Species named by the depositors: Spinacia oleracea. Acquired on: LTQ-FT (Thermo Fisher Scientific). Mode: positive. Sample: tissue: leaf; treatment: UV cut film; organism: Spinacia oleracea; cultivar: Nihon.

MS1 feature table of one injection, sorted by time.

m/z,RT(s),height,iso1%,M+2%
592.204,1426,2.6e4,-,-
350.117,1426,2.2e4,-,-
691.041,1426,1.9e4,-,-
789.757,1426,1.5e4,-,-
787.398,1426,9.0e3,-,-
1039.469,1428,1.5e4,-,-
1025.509,1428,1.5e4,86,-
266.233,1428,1.0e4,-,-
780.303,1428,9.7e3,-,-
612.210,1428,9.5e3,-,-
215.596,1428,7.8e3,-,-
903.390,1430,2.6e4,-,-
614.274,1430,2.3e4,-,-
552.847,1430,1.9e4,-,-
394.895,1430,1.4e4,-,-
933.456,1430,1.4e4,-,-
1382.061,1430,1.4e4,-,-
425.270,1430,1.3e4,-,-
921.396,1430,1.3e4,-,-
695.294,1430,1.2e4,-,-
633.240,1430,1.0e4,-,-
368.569,1430,9.8e3,-,-
610.213,1430,8.2e3,-,-
1091.530,1432,1.5e4,-,-
839.337,1432,1.2e4,46,-
929.476,1432,1.1e4,-,-
665.391,1432,8.8e3,-,-
797.433,1432,8.1e3,-,-
455.192,1434,2.3e4,24,-
763.293,1434,1.3e4,-,-
381.036,1434,1.2e4,-,-
382.030,1434,1.0e4,-,-
695.365,1435,1.0e4,-,-
425.276,1435,9.4e3,-,-
614.281,1437,1.8e4,-,-
1119.526,1437,1.8e4,53,-
921.405,1437,1.2e4,-,-
309.998,1437,1.2e4,-,-
693.278,1437,1.2e4,-,-
899.375,1437,8.2e3,-,-
833.216,1439,1.3e4,38,-
691.034,1440,1.7e4,-,-
552.832,1440,1.4e4,-,-
950.444,1440,1.2e4,119,-
889.342,1440,1.1e4,56,-
1105.636,1440,1.0e4,-,-
502.578,1440,1.0e4,-,-
460.698,1440,9.4e3,-,-
394.881,1440,8.6e3,-,-
266.233,1440,8.1e3,-,-
408.609,1442,1.8e4,-,-
308.001,1442,1.3e4,-,-
425.259,1442,1.0e4,-,-
269.139,1442,9.1e3,-,-
552.862,1444,1.4e4,-,-
1123.682,1446,2.3e4,-,-
855.396,1446,1.2e4,55,-
1140.659,1446,8.5e3,-,-
614.272,1448,1.9e4,-,-
609.267,1448,1.3e4,-,-
460.710,1448,1.1e4,-,-
691.059,1450,2.0e4,-,-
394.897,1450,1.2e4,-,-
812.420,1450,9.2e3,-,-
622.214,1452,2.2e4,28,-
236.183,1452,1.5e4,-,-
1234.033,1452,1.1e4,-,-
695.295,1452,9.0e3,-,-
1083.360,1454,2.6e4,54,-
614.264,1454,2.3e4,-,-
691.047,1454,2.2e4,-,-
552.843,1454,1.9e4,-,-
874.243,1454,1.8e4,39,-
789.764,1454,1.7e4,-,-
541.282,1454,1.6e4,49,-
282.414,1454,1.5e4,-,-
502.584,1454,1.4e4,-,-
1382.053,1454,1.4e4,-,-
921.385,1454,1.3e4,-,-
1105.656,1454,1.3e4,-,-
460.703,1454,1.2e4,-,-
368.564,1454,1.0e4,-,-
266.233,1454,9.4e3,-,-
848.172,1454,8.5e3,-,-
1455.510,1454,8.3e3,-,-
350.117,1456,2.6e4,18,-
544.233,1456,2.2e4,-,-
425.281,1458,1.1e4,-,-
469.354,1460,1.5e4,27,-
502.608,1460,1.4e4,-,-
921.428,1460,1.3e4,-,-
785.179,1460,1.1e4,-,-
1105.706,1460,1.1e4,-,-
460.725,1460,1.1e4,-,-
425.289,1462,1.3e4,-,-
541.283,1462,1.3e4,-,-
691.107,1462,8.1e3,-,-
614.306,1463,2.1e4,-,-
552.875,1463,1.7e4,-,-
394.912,1463,1.3e4,-,-
677.284,1465,1.6e4,-,-
788.278,1465,1.2e4,56,-
614.250,1469,1.1e4,-,-
266.233,1469,7.9e3,-,-
714.319,1471,2.8e4,-,-
349.150,1471,1.8e4,-,-
597.204,1471,1.8e4,-,-
587.125,1471,1.7e4,-,-
1042.307,1471,1.4e4,73,-
698.261,1471,1.4e4,-,-
394.886,1471,1.1e4,-,-
921.378,1471,1.1e4,-,-
502.579,1471,1.1e4,-,-
1380.371,1471,1.0e4,-,-
614.240,1471,1.0e4,-,-
552.827,1471,1.0e4,-,-
460.699,1471,9.8e3,-,-
1025.277,1473,2.9e4,46,-
691.041,1473,1.9e4,-,-
236.184,1473,1.8e4,-,-
552.837,1473,1.5e4,-,-
339.072,1473,1.4e4,-,-
1363.346,1473,1.1e4,-,-
425.262,1473,9.6e3,-,-
249.206,1473,8.8e3,-,-
1317.513,1475,9.3e3,85,-
614.276,1477,2.0e4,-,-
1285.412,1477,1.1e4,71,-
980.943,1477,8.8e3,-,-
1161.238,1479,1.8e4,48,-
719.105,1479,1.0e4,-,-
356.098,1479,9.3e3,-,-
368.572,1479,8.5e3,-,-
715.093,1481,1.6e4,-,-
731.056,1481,1.5e4,-,-
631.146,1481,1.2e4,-,-
736.174,1481,8.4e3,-,-
1407.184,1481,7.8e3,101,-
1148.482,1483,1.9e4,109,-
688.182,1483,1.9e4,39,-
1069.118,1483,1.1e4,52,-
1318.517,1483,8.3e3,-,-
817.220,1485,1.1e4,-,-
266.233,1485,8.8e3,-,-
653.302,1487,1.7e4,120,-
394.908,1487,8.0e3,-,-
1123.682,1489,1.8e4,72,-
551.353,1489,1.1e4,-,-
309.998,1489,9.6e3,-,-
597.240,1491,2.4e4,23,-
611.365,1493,7.8e3,-,-
755.335,1494,2.4e4,30,-
610.212,1494,8.3e3,-,-
509.129,1496,2.2e4,-,-
812.421,1496,1.0e4,-,-
469.354,1496,9.8e3,-,-
1149.501,1496,9.7e3,50,-
1139.656,1496,9.2e3,87,-
913.481,1498,2.7e4,52,-
455.353,1498,2.5e4,-,-
236.184,1498,2.3e4,-,-
574.281,1498,1.9e4,-,-
781.439,1498,1.9e4,-,-
541.282,1498,1.4e4,-,-
1075.533,1498,1.3e4,-,-
825.392,1498,1.1e4,-,-
261.554,1499,2.9e4,-,-
1071.466,1501,1.7e4,108,-
523.078,1501,1.5e4,-,-
381.036,1501,1.2e4,-,-
368.570,1501,1.1e4,-,-
502.591,1503,1.4e4,-,-
1097.704,1503,1.0e4,-,-
325.211,1503,8.5e3,-,-
502.586,1504,2.5e4,-,-
425.265,1504,2.5e4,-,-
174.371,1504,2.4e4,-,-
1105.656,1504,2.4e4,-,-
368.565,1504,1.7e4,-,-
345.530,1504,1.2e4,-,-
325.205,1504,8.7e3,-,-
269.799,1504,8.4e3,-,-
523.066,1504,8.0e3,-,-
347.077,1506,3.0e4,-,-
552.847,1506,2.6e4,-,-
425.275,1506,2.4e4,-,-
502.599,1506,2.4e4,-,-
348.415,1506,2.3e4,42,-
394.899,1506,2.2e4,-,-
460.713,1506,2.1e4,-,-
460.707,1506,1.7e4,-,-
425.270,1506,1.7e4,-,-
130.779,1506,1.7e4,-,-
368.572,1506,1.5e4,-,-
522.619,1506,1.2e4,-,-
345.541,1506,1.1e4,-,-
348.411,1506,1.1e4,-,-
394.884,1506,1.1e4,-,-
104.624,1506,9.6e3,-,-
359.754,1506,8.4e3,-,-
327.687,1506,8.3e3,-,-
269.788,1506,8.2e3,-,-
223.507,1506,8.1e3,-,-
345.537,1506,8.0e3,-,-
639.251,1507,2.9e4,-,-
394.903,1507,2.5e4,-,-
1382.097,1507,2.5e4,-,-
425.280,1507,2.4e4,-,-
502.604,1507,2.4e4,-,-
1062.239,1507,2.2e4,46,-
460.719,1507,2.2e4,-,-
1105.690,1507,2.2e4,-,-
921.423,1507,2.1e4,-,-
523.127,1507,1.8e4,-,-
368.577,1507,1.7e4,-,-
552.869,1507,1.7e4,-,-
425.287,1507,1.3e4,-,-
691.092,1507,1.2e4,-,-
394.909,1507,1.2e4,-,-
359.739,1507,1.1e4,-,-
378.030,1507,8.9e3,-,-
1045.266,1507,8.5e3,-,-
236.184,1509,2.8e4,-,-
394.893,1509,2.1e4,-,-
502.615,1509,1.2e4,-,-
368.582,1509,8.7e3,-,-
327.692,1509,8.6e3,-,-
345.533,1509,8.2e3,-,-
502.575,1511,9.7e3,-,-
614.250,1511,8.8e3,-,-
460.696,1511,8.3e3,-,-
994.957,1511,8.3e3,-,-
588.260,1512,2.5e4,-,-
567.136,1514,1.1e4,-,-
614.276,1516,2.5e4,-,-
692.367,1516,2.2e4,-,-
308.001,1516,1.3e4,-,-
677.283,1516,1.1e4,-,-
309.998,1516,1.1e4,-,-
350.117,1517,2.3e4,-,-
789.755,1519,1.5e4,-,-
546.249,1519,1.4e4,-,-
649.235,1521,1.3e4,-,-
1105.545,1521,1.0e4,-,-
614.269,1522,1.5e4,-,-
469.354,1522,1.2e4,-,-
691.058,1524,2.4e4,-,-
541.282,1525,1.6e4,-,-
669.168,1525,9.0e3,-,-
460.724,1527,9.5e3,-,-
451.164,1529,2.4e4,31,-
691.078,1529,1.7e4,-,-
552.865,1529,1.4e4,-,-
921.422,1529,1.0e4,-,-
691.037,1531,2.0e4,-,-
692.366,1531,1.9e4,24,-
614.258,1531,1.7e4,-,-
789.753,1531,1.5e4,-,-
552.834,1531,1.5e4,-,-
394.883,1531,1.2e4,-,-
460.698,1531,1.0e4,-,-
469.354,1532,1.3e4,41,-
266.233,1532,8.5e3,-,-
236.184,1534,2.2e4,-,-
772.361,1534,1.4e4,-,-
1105.698,1534,1.3e4,-,-
339.649,1534,1.3e4,-,-
679.279,1535,2.0e4,39,-
695.293,1535,1.9e4,40,-
394.897,1535,1.4e4,-,-
368.572,1535,1.0e4,-,-
616.291,1537,9.9e3,-,-
382.030,1537,8.2e3,-,-
309.998,1539,1.2e4,-,-
614.272,1541,1.8e4,-,-
1140.660,1541,1.1e4,-,-
405.207,1541,9.0e3,-,-
552.845,1542,1.5e4,-,-
551.353,1542,1.3e4,83,-
524.112,1542,9.9e3,-,-
1133.506,1544,3.0e4,51,-
614.304,1546,1.9e4,-,-
921.440,1546,1.3e4,-,-
502.613,1546,1.1e4,-,-
1147.484,1547,2.8e4,67,26
1013.223,1547,2.8e4,-,-
771.403,1547,2.5e4,44,-
253.557,1547,1.4e4,-,-
824.379,1547,1.4e4,-,-
809.397,1547,1.3e4,-,-
1115.391,1547,1.1e4,79,-
308.001,1547,1.1e4,-,-
1063.471,1547,1.0e4,-,-
823.376,1549,1.5e4,-,-
541.282,1550,1.8e4,-,-
691.047,1550,1.4e4,-,-
1043.233,1552,1.5e4,-,-
378.030,1552,1.1e4,-,-
552.865,1553,2.9e4,-,-
502.605,1553,1.9e4,-,-
394.903,1553,1.8e4,-,-
460.719,1553,1.7e4,-,-
381.036,1553,1.3e4,-,-
368.578,1553,1.2e4,-,-
269.063,1553,1.2e4,-,-
839.337,1553,9.1e3,-,-
789.796,1555,1.9e4,-,-
425.281,1555,1.7e4,-,-
1079.471,1555,1.7e4,-,-
249.206,1555,1.0e4,-,-
789.804,1557,3.0e4,-,-
1090.269,1557,2.7e4,48,-
236.184,1557,2.6e4,-,-
394.908,1557,2.4e4,-,-
460.723,1557,2.3e4,-,-
425.291,1557,2.2e4,-,-
269.064,1557,2.1e4,-,-
921.433,1557,2.1e4,-,-
1105.711,1557,2.1e4,-,-
368.583,1557,1.9e4,-,-
361.092,1557,1.8e4,-,-
1078.477,1557,1.7e4,168,-
357.760,1557,1.6e4,-,-
179.379,1557,1.6e4,-,-
179.043,1557,1.5e4,-,-
1347.040,1557,1.1e4,-,-
886.237,1557,1.1e4,-,-
345.549,1557,1.0e4,-,-
1074.145,1557,9.3e3,-,-
376.033,1557,8.4e3,-,-
425.284,1558,2.3e4,-,-
308.001,1558,1.4e4,-,-
537.102,1558,1.3e4,46,-
179.041,1558,1.3e4,-,-
345.543,1558,1.1e4,-,-
537.147,1558,8.4e3,-,-
325.220,1558,8.1e3,-,-
539.608,1558,7.9e3,-,-
552.878,1560,2.2e4,-,-
394.915,1560,1.8e4,-,-
502.617,1560,1.7e4,-,-
460.733,1560,1.5e4,-,-
368.588,1560,1.4e4,-,-
378.030,1560,8.9e3,-,-
588.260,1562,1.1e4,-,-
376.033,1562,8.0e3,-,-
659.273,1565,1.1e4,-,-
1012.363,1565,9.5e3,-,-
809.397,1567,2.7e4,-,-
693.278,1567,1.8e4,48,-
810.389,1569,1.6e4,-,-
266.233,1569,8.4e3,-,-
378.030,1569,7.9e3,-,-
595.131,1570,2.9e4,20,-
616.291,1572,2.8e4,-,-
614.299,1572,1.7e4,-,-
1105.696,1572,1.2e4,-,-
691.080,1575,1.9e4,-,-
552.868,1575,1.8e4,-,-
368.583,1575,8.2e3,-,-
407.219,1577,1.8e4,-,-
541.282,1577,1.7e4,-,-
460.724,1577,1.4e4,-,-
610.212,1577,1.1e4,-,-
783.163,1577,1.0e4,-,-
405.207,1577,8.7e3,-,-
810.388,1579,1.9e4,44,-
1139.656,1579,1.5e4,-,-
552.845,1579,1.2e4,-,-
812.419,1579,1.2e4,-,-
502.596,1583,1.2e4,-,-
789.778,1586,1.9e4,-,-
614.274,1588,2.1e4,-,-
1414.653,1588,1.9e4,-,-
552.849,1588,1.8e4,-,-
502.590,1588,1.2e4,-,-
425.271,1588,1.1e4,-,-
460.710,1588,1.0e4,-,-
1119.526,1590,1.1e4,96,-
368.583,1590,7.8e3,-,-
614.301,1592,1.8e4,-,-
789.809,1592,1.5e4,-,-
612.210,1592,9.4e3,-,-
394.915,1592,8.2e3,-,-
552.885,1592,8.1e3,-,-
377.217,1593,2.3e4,-,-
921.443,1593,1.0e4,-,-
236.184,1595,2.2e4,-,-
679.370,1595,1.4e4,-,-
552.877,1595,1.3e4,-,-
781.295,1595,1.1e4,-,-
1283.585,1595,1.0e4,-,-
825.429,1595,1.0e4,57,-
425.292,1595,9.4e3,-,-
1282.610,1597,2.1e4,62,-
614.309,1597,1.5e4,-,-
987.481,1597,8.9e3,-,-
359.737,1597,7.8e3,-,-
354.192,1599,1.0e4,-,-
425.268,1601,9.2e3,-,-
